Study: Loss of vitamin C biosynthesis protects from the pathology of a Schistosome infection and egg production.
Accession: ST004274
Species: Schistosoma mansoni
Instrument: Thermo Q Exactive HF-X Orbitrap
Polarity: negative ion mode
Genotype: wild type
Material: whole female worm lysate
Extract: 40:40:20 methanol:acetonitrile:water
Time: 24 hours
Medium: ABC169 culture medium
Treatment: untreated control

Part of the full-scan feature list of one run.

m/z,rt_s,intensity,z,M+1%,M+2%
237.025,353,4.7e5,-,-,-
141.067,353,4.3e5,-,-,-
150.042,353,4.1e5,-,-,-
339.050,353,2.9e5,-,-,-
188.993,353,2.7e5,-,-,-
114.936,353,2.7e5,-,-,-
122.976,353,2.6e5,-,-,-
373.173,353,2.6e5,-,-,-
171.077,353,2.5e5,-,-,-
252.942,353,2.4e5,-,-,-
177.040,353,1.7e5,-,-,-
109.041,353,1.7e5,-,-,-
360.071,353,1.7e5,-,-,-
573.114,353,1.6e5,-,-,-
158.871,353,1.6e5,-,-,-
197.958,353,1.3e5,-,-,-
238.007,353,1.1e5,-,-,-
267.072,353,1.1e5,-,-,-
94.925,354,2.0e6,-,-,-
127.040,354,1.0e5,-,-,-
152.887,355,1.3e6,-,-,-
277.071,355,6.5e5,-,-,-
174.964,355,4.1e5,-,-,-
125.001,355,2.9e5,-,-,-
148.895,355,2.9e5,-,-,-
279.068,355,2.4e5,-,-,-
316.151,355,2.3e5,-,-,-
132.946,355,2.0e5,-,-,-
127.897,355,1.8e5,-,-,-
85.029,355,1.6e5,-,-,-
346.162,355,1.5e5,-,-,-
173.045,355,1.5e5,-,-,-
140.035,355,1.4e5,-,-,-
152.023,355,1.3e5,-,-,-
135.895,355,1.2e5,-,-,-
171.066,357,2.3e6,1,11,-
241.094,357,6.7e5,-,-,-
239.004,357,4.2e5,-,-,-
152.872,357,4.0e5,-,-,-
120.035,357,1.9e5,-,-,-
174.934,357,1.5e5,-,-,-
156.043,357,1.2e5,-,-,-
150.889,358,2.0e6,-,-,-
127.076,358,6.0e5,-,-,-
230.086,358,3.3e5,-,-,-
173.057,358,2.5e5,-,-,-
226.083,358,1.7e5,-,-,-
159.041,358,1.5e5,-,-,-
326.111,358,1.3e5,-,-,-
168.989,359,3.1e6,-,-,-
355.062,359,2.1e6,-,-,-
96.977,359,1.6e6,-,-,-
246.057,359,1.4e6,-,-,-
447.090,359,8.3e5,-,-,-
166.054,359,7.9e5,-,-,-
196.065,359,7.2e5,-,-,-
247.014,359,6.5e5,-,-,-
371.035,359,5.4e5,-,-,-
197.808,359,4.1e5,-,-,-
98.025,359,4.1e5,-,-,-
306.077,359,4.0e5,-,-,-
218.103,359,3.3e5,-,-,-
237.099,359,3.1e5,-,-,-
131.046,359,3.1e5,-,-,-
152.939,359,3.1e5,-,-,-
115.021,359,2.9e5,-,-,-
96.009,359,2.9e5,-,-,-
202.083,359,2.9e5,-,-,-
462.129,359,2.6e5,-,-,-
137.940,359,2.6e5,-,-,-
145.050,359,2.4e5,-,-,-
199.072,359,2.4e5,-,-,-
152.048,359,2.2e5,-,-,-
122.025,359,2.2e5,-,-,-
132.030,359,2.0e5,-,-,-
171.833,359,2.0e5,-,-,-
101.062,359,1.8e5,-,-,-
281.091,359,1.6e5,-,-,-
233.097,359,1.5e5,-,-,-
176.961,359,1.5e5,-,-,-
72.943,359,1.3e5,-,-,-
188.101,359,1.2e5,-,-,-
116.934,359,1.2e5,-,-,-
185.082,359,1.2e5,-,-,-
228.099,359,1.2e5,-,-,-
161.057,360,7.0e5,-,-,-
88.004,360,5.6e5,-,-,-
152.029,360,5.2e5,-,-,-
171.041,360,2.5e5,-,-,-
154.062,360,2.4e5,-,-,-
191.020,360,2.3e5,-,-,-
158.061,360,2.2e5,-,-,-
157.062,360,2.1e5,-,-,-
191.056,360,1.5e5,-,-,-
70.946,360,1.1e5,-,-,-
114.053,361,4.6e5,-,-,-
146.082,361,3.0e5,-,-,-
169.098,361,2.8e5,-,-,-
136.863,361,2.4e5,-,-,-
283.191,361,1.8e5,-,-,-
